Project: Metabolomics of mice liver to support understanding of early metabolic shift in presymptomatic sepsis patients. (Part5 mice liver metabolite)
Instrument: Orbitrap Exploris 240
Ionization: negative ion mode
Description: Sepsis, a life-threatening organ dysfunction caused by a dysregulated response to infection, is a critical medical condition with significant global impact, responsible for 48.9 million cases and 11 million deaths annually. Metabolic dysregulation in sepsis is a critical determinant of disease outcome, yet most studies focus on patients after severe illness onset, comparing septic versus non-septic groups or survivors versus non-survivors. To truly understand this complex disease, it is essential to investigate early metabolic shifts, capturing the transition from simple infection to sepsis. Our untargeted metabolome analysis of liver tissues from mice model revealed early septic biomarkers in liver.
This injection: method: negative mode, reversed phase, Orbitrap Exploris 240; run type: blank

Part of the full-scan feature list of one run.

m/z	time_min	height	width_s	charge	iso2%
385.163	10.84	4.4e4	30	-	-
343.893	10.86	4.1e4	4	-	-
214.880	10.86	3.5e4	14	-	-
117.000	10.86	2.8e4	9	-	-
495.791	10.86	2.7e4	5	-	-
206.855	10.87	5.1e4	15	-	-
357.922	10.87	4.9e4	54	-	-
394.818	10.87	3.2e4	9	-	-
517.780	10.87	2.9e4	15	-	-
260.902	10.87	2.8e4	5	-	-
327.906	10.87	2.7e4	8	-	-
215.862	10.87	2.7e4	15	-	-
539.826	10.87	2.7e4	8	-	-
328.891	10.87	2.5e4	15	-	-
149.004	10.88	3.8e4	17	-	-
350.858	10.88	3.1e4	7	-	-
141.936	10.88	2.9e4	3	-	-
202.929	10.89	3.6e4	17	-	-
667.704	10.89	2.4e4	5	-	-
519.778	10.90	4.1e4	57	-	-
468.816	10.90	3.4e4	16	-	-
225.890	10.90	2.9e4	7	-	-
404.954	10.90	2.8e4	11	-	-
535.807	10.90	2.5e4	16	-	-
518.831	10.91	3.7e4	28	-	-
170.833	10.91	3.4e4	13	-	-
141.868	10.91	3.0e4	6	-	-
190.924	10.92	3.3e4	9	-	-
414.851	10.92	3.3e4	11	-	-
276.896	10.92	3.2e4	4	-	-
203.074	10.92	3.0e4	9	-	-
192.890	10.92	2.5e4	7	-	-
187.936	10.92	2.5e4	8	-	-
178.904	10.93	4.2e4	27	-	-
489.825	10.93	3.8e4	39	-	-
474.781	10.93	3.6e4	45	-	-
130.984	10.93	3.5e4	44	-	-
594.838	10.93	3.3e4	17	-	-
507.876	10.93	3.3e4	3	-	-
527.808	10.93	3.0e4	4	-	-
